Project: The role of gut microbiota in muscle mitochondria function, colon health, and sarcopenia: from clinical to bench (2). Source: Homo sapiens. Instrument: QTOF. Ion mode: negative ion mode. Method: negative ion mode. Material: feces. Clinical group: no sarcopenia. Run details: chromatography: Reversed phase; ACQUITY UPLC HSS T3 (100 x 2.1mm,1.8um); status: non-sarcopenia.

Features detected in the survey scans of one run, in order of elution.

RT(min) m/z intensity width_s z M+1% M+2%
5.82 637.322 3.8e2 3 - - -
5.82 425.253 3.4e2 13 - - -
5.82 395.242 3.3e2 6 - - -
5.83 405.284 9.3e2 4 - - -
5.84 436.223 5.7e2 7 - - -
5.84 229.144 3.3e2 4 - - -
5.84 421.977 1.1e3 3 - - -
5.84 423.974 6.6e2 3 - - -
5.84 395.080 6.2e2 3 - - -
5.84 253.123 5.5e2 2 - - -
5.84 342.098 5.0e2 3 - - -
5.85 307.166 1.0e3 4 - - -
5.85 470.275 7.3e2 3 - - -
5.85 461.947 7.2e2 3 - - -
5.85 466.234 4.8e2 2 - - -
5.86 513.341 7.4e2 3 - - -
5.86 118.919 4.0e2 5 - - -
5.86 241.145 3.5e2 16 - - -
5.86 983.990 3.4e2 35 - - -
5.86 529.229 3.1e2 3 - - -
5.87 151.077 7.9e2 3 - - -
5.87 82.954 6.2e2 159 - - -
5.87 489.294 4.4e2 3 - - -
5.87 516.316 4.1e2 3 - - -
5.87 268.953 3.0e2 3 - - -
5.87 451.232 2.7e2 4 - - -
5.88 409.259 3.4e2 3 - - -
5.89 222.830 4.3e2 47 - - -
5.89 483.296 3.1e2 2 - - -
5.89 103.977 2.7e2 4 - - -
5.89 329.232 6.1e2 5 - - -
5.90 327.180 3.1e2 9 - - -
5.90 220.845 2.6e2 5 - - -
5.92 409.222 3.4e2 9 - - -
5.92 381.191 3.2e2 2 - - -
5.92 211.946 3.1e2 7 - - -
5.92 413.216 3.0e2 3 - - -
5.93 188.137 7.0e2 32 - - -
5.93 170.886 3.2e2 5 - - -
5.94 277.144 7.5e2 3 - - -
5.94 359.206 4.6e2 14 - - -
5.94 203.832 3.9e2 8 - - -
5.94 441.283 3.2e2 7 - - -
5.94 609.327 1.1e3 5 1 44 -
5.94 981.015 2.7e2 13 - - -
5.94 672.323 2.7e2 4 - - -
5.95 216.881 3.6e2 6 - - -
5.95 421.257 3.3e2 8 - - -
5.95 245.895 2.9e2 5 - - -
5.96 369.228 3.8e2 13 - - -
5.96 323.184 3.7e2 2 - - -
5.97 463.305 3.2e2 4 - - -
5.97 311.997 3.2e2 6 - - -
5.97 513.341 2.9e2 3 - - -
5.97 499.288 2.6e2 10 - - -
5.98 194.955 3.6e2 12 - - -
5.98 243.160 3.5e2 10 - - -
5.98 427.233 3.2e2 9 - - -
5.98 525.304 2.9e2 12 - - -
5.99 339.180 4.8e2 18 - - -
5.99 329.196 3.3e2 6 - - -
5.99 257.175 3.0e2 7 - - -
5.99 429.248 4.6e2 13 - - -
5.99 527.319 3.6e2 28 - - -
5.99 371.243 2.8e2 3 - - -
5.99 319.165 2.8e2 3 - - -
6.00 299.113 5.1e2 10 - - -
6.00 195.769 3.4e2 3 - - -
6.00 224.826 3.1e2 8 - - -
6.01 482.228 6.2e2 3 - - -
6.01 603.196 3.2e2 5 - - -
6.02 485.220 3.0e2 3 - - -
6.03 393.194 4.9e2 34 - - -
6.04 437.253 5.8e2 16 - - -
6.04 348.059 5.0e2 3 - - -
6.04 383.206 2.9e2 4 - - -
6.04 481.277 1.0e3 3 - - -
6.04 365.058 5.3e2 3 - - -
6.04 393.979 4.7e2 3 - - -
6.04 303.068 3.9e2 3 - - -
6.04 153.868 3.1e2 10 - - -
6.05 327.112 7.0e2 3 - - -
6.05 349.092 6.2e2 3 - - -
6.05 515.267 6.1e2 6 - - -
6.05 497.242 5.5e2 3 - - -
6.05 273.161 4.9e2 2 - - -
6.05 395.243 4.7e2 8 - - -
6.05 265.120 4.6e2 2 - - -
6.05 183.139 3.2e2 4 - - -
6.06 292.139 5.9e2 3 - - -
6.06 336.103 4.5e2 2 - - -
6.06 325.201 4.2e2 29 - - -
6.06 103.977 3.7e2 6 - - -
6.07 551.267 5.4e2 4 - - -
6.08 447.274 5.4e2 3 - - -
6.08 415.269 2.6e2 7 - - -
6.09 423.274 3.7e2 17 - - -
6.09 493.315 3.6e2 9 - - -
6.09 327.217 2.9e2 6 - - -
6.09 363.941 3.0e2 7 - - -
6.09 425.254 2.8e2 3 - - -
6.10 495.331 6.7e2 3 - - -
6.10 227.128 2.8e2 4 - - -
6.10 485.309 2.4e2 3 - - -
6.11 194.956 4.1e2 11 - - -
6.12 403.269 5.9e2 7 - - -
6.13 319.165 3.1e2 2 - - -
6.13 981.018 2.7e2 4 - - -
6.14 273.170 2.4e2 3 - - -
6.15 139.055 8.6e2 3 - - -
6.15 547.951 8.6e2 3 - - -
6.15 167.050 7.5e2 4 - - -
6.15 549.948 5.1e2 2 - - -
6.15 293.042 4.1e2 3 - - -
6.16 375.875 1.2e3 3 - - -
6.16 227.034 4.9e2 8 - - -
6.18 415.232 5.1e2 4 - - -
6.18 399.238 2.6e2 5 - - -
6.19 331.248 7.0e2 3 - - -
6.19 441.240 5.4e2 3 - - -
6.19 439.268 5.3e2 58 - - -
6.19 224.827 3.5e2 3 - - -
6.19 453.248 4.4e2 48 - - -
6.20 443.209 9.2e2 3 - - -
6.20 414.231 6.9e2 5 - - -
6.20 503.331 3.7e2 7 - - -
6.20 983.990 3.4e2 51 - - -
6.21 981.013 3.1e2 7 - - -
6.22 529.333 2.9e2 2 - - -
6.23 393.268 4.8e2 5 - - -
6.24 299.185 5.4e2 6 - - -
6.24 371.243 4.5e2 11 - - -
6.24 507.294 3.2e2 29 - - -
6.24 255.160 3.1e2 8 - - -
6.24 363.941 3.2e2 6 - - -
6.25 493.314 6.1e2 24 - - -
6.25 300.159 4.5e2 2 - - -
6.25 243.161 4.1e2 3 - - -
6.25 429.243 2.9e2 3 - - -
6.26 364.939 2.9e2 7 - - -
6.27 223.840 5.3e2 29 - - -
6.27 203.832 3.9e2 10 - - -
6.27 593.332 3.7e2 35 - - -
6.27 553.283 3.1e2 5 - - -
6.28 215.165 8.2e2 4 - - -
6.28 173.013 4.0e2 30 - - -
6.28 110.984 2.9e2 12 - - -
6.29 194.928 8.2e2 98 - - -
6.29 327.217 3.3e2 12 - - -
6.29 119.947 3.2e2 10 - - -
6.29 103.977 3.2e2 7 - - -
6.29 171.102 2.9e2 6 - - -
6.29 513.341 2.7e2 2 - - -
6.30 183.103 1.1e3 3 - - -
6.30 139.113 8.8e2 3 - - -
6.31 341.196 8.2e2 3 - - -
6.31 451.269 3.8e2 8 - - -
6.32 455.263 5.5e2 97 - - -
6.33 335.222 6.0e2 3 - - -
6.33 409.223 2.7e2 5 - - -
6.33 201.834 5.0e2 38 - - -
6.33 477.285 3.9e2 3 - - -
6.34 395.243 2.8e2 16 - - -
6.36 343.212 3.9e2 15 - - -
6.36 241.793 3.6e2 14 - - -
6.36 243.160 2.9e2 2 - - -
6.36 981.015 2.5e2 4 - - -
6.37 210.999 3.7e2 14 - - -
6.37 525.305 3.0e2 11 - - -
6.37 257.175 2.8e2 3 - - -
6.38 527.319 4.3e2 34 - - -
6.38 363.941 3.7e2 17 - - -
6.38 521.347 2.5e2 3 - - -
6.38 463.269 6.3e2 13 - - -
6.38 529.335 3.4e2 11 - - -
6.38 220.845 2.5e2 4 - - -
6.40 589.301 5.5e2 9 - - -
6.40 241.145 4.4e2 16 - - -
6.40 513.340 4.0e2 4 - - -
6.41 195.933 7.0e2 63 - - -
6.41 437.253 3.7e2 6 - - -
6.42 441.284 5.9e2 42 - - -
6.42 203.832 4.2e2 4 - - -
6.42 193.816 4.2e2 87 - - -
6.43 201.111 3.0e2 3 - - -
6.43 218.877 3.0e2 9 - - -
6.43 479.264 2.6e2 9 - - -
6.44 365.196 5.4e2 10 - - -
6.45 511.235 4.2e2 2 - - -
6.45 443.256 3.7e2 10 - - -
6.47 407.279 1.1e3 8 - - -
6.48 405.264 3.3e2 2 - - -
6.48 537.339 3.2e2 16 - - -
6.48 375.184 3.0e2 4 - - -
6.49 141.128 8.4e2 31 - - -
6.49 435.284 4.9e2 5 - - -
6.49 539.356 3.4e2 18 - - -
6.49 78.959 3.3e2 13 - - -
6.50 329.232 4.3e2 17 - - -
6.50 535.361 3.5e2 2 - - -
6.51 473.325 9.3e2 3 1 39 -
6.51 517.315 6.0e2 3 - - -
6.51 493.285 3.0e2 8 - - -
6.52 409.222 3.0e2 2 - - -
6.52 101.002 2.7e2 4 - - -
6.53 201.802 7.1e2 158 - - -
6.53 119.037 2.9e2 3 - - -
6.53 110.984 2.7e2 2 - - -
6.53 408.283 2.8e2 5 - - -
6.54 211.000 3.7e2 12 - - -
6.55 114.934 3.8e2 7 - - -
6.56 485.220 3.0e2 3 - - -
6.56 224.826 2.7e2 4 - - -
6.57 362.159 1.1e3 3 - - -
6.57 335.141 4.8e2 2 - - -
6.58 172.884 2.7e2 3 - - -
6.58 377.257 1.1e3 3 - - -
6.58 192.958 7.1e2 111 - - -
6.58 483.223 5.9e2 3 - - -
6.58 197.118 5.9e2 3 - - -
6.58 456.205 5.0e2 3 - - -
6.58 405.271 4.7e2 3 - - -
6.58 379.253 3.6e2 2 - - -
6.58 119.947 3.0e2 4 - - -
6.59 418.212 8.1e2 4 - - -
6.59 465.284 7.1e2 29 - - -
6.61 461.290 3.6e2 2 - - -
6.61 195.769 3.1e2 3 - - -
6.61 155.865 2.9e2 7 - - -
6.61 981.014 2.8e2 3 - - -
6.61 203.832 2.8e2 7 - - -
6.62 395.243 3.5e2 8 - - -
6.63 457.281 8.3e2 5 - - -
6.63 321.205 3.4e2 2 - - -
6.63 515.267 6.7e2 6 - - -
6.63 603.195 3.2e2 17 - - -
6.63 539.355 2.6e2 2 - - -
6.65 441.241 3.8e2 4 - - -
6.66 224.826 3.4e2 4 - - -
6.67 399.184 1.0e3 5 - - -
6.67 468.259 3.7e2 3 - - -
6.67 499.289 3.6e2 6 - - -
6.67 241.144 3.4e2 5 - - -
6.67 257.175 3.2e2 3 - - -
6.67 187.133 2.4e2 3 - - -
6.68 493.286 4.3e2 13 - - -
6.68 529.334 4.2e2 13 - - -
6.68 255.160 1.0e3 4 - - -
6.68 389.269 5.2e2 5 - - -
6.69 224.028 5.4e2 2 - - -
6.69 413.252 3.9e2 4 - - -
6.69 364.939 2.7e2 5 - - -
6.70 443.255 1.0e3 3 - - -
6.70 470.274 7.1e2 3 - - -
6.70 283.151 3.1e2 5 - - -
6.70 425.251 2.5e2 3 - - -
6.70 491.298 2.4e2 4 - - -
6.71 445.254 3.2e2 3 - - -
6.72 519.332 2.4e2 3 - - -
6.73 625.358 5.4e2 5 - - -
6.73 551.309 2.5e2 3 - - -
6.76 335.123 5.7e2 2 - - -
6.76 371.188 3.7e2 3 - - -
6.76 119.947 3.0e2 9 - - -
6.76 270.974 2.6e2 2 - - -
6.77 360.145 8.1e2 3 - - -
6.77 457.989 5.4e2 2 - - -
6.77 459.987 4.8e2 2 - - -
6.77 223.840 3.3e2 10 - - -
6.78 299.185 5.1e2 2 - - -
6.78 515.267 5.1e2 4 - - -
6.78 499.288 3.7e2 11 - - -
6.79 551.303 5.4e2 7 - - -
6.79 194.955 2.7e2 4 - - -
6.80 265.180 6.0e2 2 - - -
6.80 325.201 3.6e2 3 - - -
6.80 433.294 2.6e2 3 - - -
6.81 417.321 9.1e2 61 - - -
6.81 451.305 4.1e2 11 - - -
6.81 501.319 3.5e2 2 - - -
6.81 211.000 3.3e2 10 - - -
6.81 413.254 3.3e2 12 - - -
6.81 473.324 3.2e2 6 - - -
6.82 487.200 3.1e2 3 - - -
6.83 489.283 2.6e2 4 - - -
6.83 470.275 8.4e2 4 1 41 -
6.83 469.225 2.8e2 4 - - -
6.84 443.256 6.8e2 4 - - -
6.84 553.282 6.3e2 7 - - -
6.84 487.339 5.7e2 4 - - -
6.84 357.174 3.7e2 10 - - -
6.84 201.112 3.2e2 4 - - -
6.85 227.128 4.1e2 6 - - -
6.86 329.233 7.2e2 3 - - -
6.86 539.355 3.1e2 3 - - -
6.87 293.175 1.2e3 3 - - -
6.87 393.276 4.9e2 54 - - -
6.87 338.159 4.0e2 3 - - -
6.87 391.212 3.8e2 9 - - -
6.87 421.258 3.5e2 7 - - -
6.87 512.326 3.1e2 3 - - -
6.87 393.227 4.3e2 4 - - -
6.87 110.984 4.0e2 11 - - -
6.87 115.921 4.0e2 4 - - -
6.87 265.111 3.5e2 7 - - -
6.88 449.326 3.8e2 4 - - -
6.88 553.322 2.4e2 5 - - -
6.89 491.299 7.1e2 24 - - -
6.89 483.205 5.9e2 5 - - -
6.89 437.289 5.0e2 4 - - -
6.90 172.884 3.9e2 15 - - -
6.90 437.254 3.8e2 35 - - -
6.90 418.323 2.8e2 4 - - -
6.91 481.352 7.0e2 3 - - -
6.91 311.185 6.6e2 3 - - -
6.91 493.306 3.8e2 7 - - -
6.92 255.159 3.5e2 6 - - -
6.92 535.323 3.2e2 10 - - -
6.92 441.284 2.6e2 3 - - -
6.92 187.134 7.9e2 3 - - -
6.92 534.305 3.7e2 2 - - -
6.92 427.262 3.4e2 8 - - -
6.92 224.826 3.4e2 7 - - -
6.93 223.840 4.2e2 8 - - -
6.93 119.947 3.4e2 4 - - -
6.93 173.013 3.1e2 11 - - -
6.94 479.300 8.0e2 5 - - -
6.94 498.281 4.3e2 5 - - -
6.94 981.016 2.8e2 7 - - -
6.96 448.305 5.3e2 2 - - -
6.96 497.346 4.8e2 6 - - -
6.96 469.315 3.1e2 6 - - -
6.97 467.299 6.4e2 57 - - -
6.97 634.888 2.7e2 4 - - -
6.97 175.051 1.2e3 4 - - -
6.97 377.232 4.8e2 4 - - -
6.98 259.123 8.3e2 3 - - -
6.98 146.061 4.8e2 3 - - -
6.99 529.331 3.0e2 14 - - -
6.99 515.302 2.7e2 7 - - -
7.00 552.108 4.9e2 4 - - -
7.00 198.907 4.6e2 123 - - -
7.00 550.110 4.5e2 4 - - -
7.00 507.293 3.4e2 18 - - -
7.02 145.865 3.1e2 3 - - -
7.02 441.240 4.5e2 2 - - -
7.02 117.020 4.4e2 46 - - -
7.03 468.259 4.1e2 2 - - -
7.03 449.289 2.8e2 7 - - -
7.04 425.246 7.3e2 6 - - -
7.04 507.331 2.4e2 3 - - -
7.05 495.366 3.9e2 18 - - -
7.05 497.346 2.6e2 4 - - -
7.06 487.311 5.5e2 3 - - -
7.06 375.217 4.4e2 2 - - -
7.07 100.927 3.1e2 4 - - -
7.07 498.286 3.0e2 3 - - -
7.07 410.229 2.7e2 3 - - -
7.08 407.279 7.7e2 4 - - -
7.08 521.346 5.1e2 38 - - -
7.08 487.200 4.6e2 4 - - -
7.09 449.326 5.5e2 6 - - -
7.09 553.320 4.7e2 11 - - -
7.10 210.999 2.8e2 7 - - -
7.11 517.315 9.3e2 4 - - -
7.11 529.320 3.3e2 2 - - -
7.11 201.835 3.2e2 7 - - -
7.12 313.238 4.0e2 7 - - -
7.12 360.144 4.0e2 3 - - -
7.12 511.361 5.6e2 10 - - -
7.12 172.884 3.3e2 4 - - -
7.13 417.264 1.0e3 3 - - -
7.13 297.149 8.1e2 3 - - -
7.13 617.330 5.2e2 3 - - -
7.13 173.013 2.7e2 6 - - -
7.14 487.319 7.6e2 5 - - -
7.14 514.338 5.3e2 12 - - -
7.14 656.327 4.7e2 3 - - -
7.14 693.314 3.7e2 2 - - -
7.14 680.325 2.7e2 2 - - -
7.15 448.306 9.1e2 3 - - -
7.15 537.340 4.0e2 42 - - -
7.15 459.298 3.2e2 3 - - -
7.16 155.865 9.5e2 7 - - -
7.16 155.144 8.8e2 42 - - -
7.16 141.868 3.5e2 11 - - -
7.16 327.217 2.9e2 3 - - -
7.16 768.862 2.7e2 6 - - -
7.16 529.866 2.6e2 6 - - -
7.17 530.332 5.2e2 2 - - -
7.17 329.151 2.9e2 2 - - -
7.17 222.829 3.3e2 11 - - -
7.18 356.171 6.8e2 4 - - -
7.18 423.273 3.9e2 19 - - -
7.20 471.312 9.4e2 3 - - -
7.20 513.340 4.1e2 39 - - -
7.22 476.262 9.6e2 3 - - -
7.22 552.122 9.1e2 2 - - -
7.22 554.120 8.5e2 3 - - -
7.22 449.243 6.4e2 3 - - -
